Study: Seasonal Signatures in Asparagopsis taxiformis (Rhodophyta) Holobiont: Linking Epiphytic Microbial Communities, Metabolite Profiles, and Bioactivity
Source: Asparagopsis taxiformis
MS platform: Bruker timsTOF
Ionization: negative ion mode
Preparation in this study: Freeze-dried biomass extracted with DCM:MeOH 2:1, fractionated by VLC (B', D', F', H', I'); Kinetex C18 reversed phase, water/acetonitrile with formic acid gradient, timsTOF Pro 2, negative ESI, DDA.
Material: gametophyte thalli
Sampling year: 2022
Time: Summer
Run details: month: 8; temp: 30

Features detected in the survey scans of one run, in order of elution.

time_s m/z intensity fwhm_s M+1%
425 269.2124 4.4e3 6 -
427 470.7249 4.4e4 7 7
427 246.9629 4.3e3 10 -
430 325.1849 1.3e4 11 23
431 667.0271 6.7e3 7 27
431 186.9265 6.7e3 8 -
433 293.1784 8.9e3 8 -
433 310.8581 5.3e3 6 -
434 197.1550 6.6e3 5 -
434 561.0746 6.1e3 8 -
434 351.2184 6.0e3 6 -
435 197.0974 4.7e3 4 -
436 343.1922 5.8e3 5 -
437 538.1840 1.9e4 5 30
437 357.1350 1.0e4 11 25
443 358.8443 1.7e4 6 -
443 339.2005 1.0e4 11 24
443 353.2342 4.4e3 7 -
446 225.1863 7.8e3 6 -
449 325.2027 1.1e4 5 -
451 228.8135 4.6e3 186 -
452 213.1861 1.2e4 6 -
454 569.6221 1.3e4 19 -
454 326.8713 6.6e3 6 -
454 324.8736 6.3e3 6 -
458 473.2826 2.6e4 5 34
458 297.2441 5.0e3 11 -
459 322.9941 8.9e3 5 -
460 230.8114 4.2e3 184 -
464 277.0062 1.6e4 5 -
464 275.0081 1.5e4 5 -
465 372.8595 1.1e4 8 -
467 299.2020 1.0e4 5 -
471 322.9941 8.3e4 7 16
471 351.2179 1.4e4 6 -
471 213.1496 4.6e3 5 -
473 484.7406 1.7e4 6 -
473 233.1552 1.3e4 7 -
474 239.2019 1.3e4 8 -
476 477.3585 4.5e3 7 -
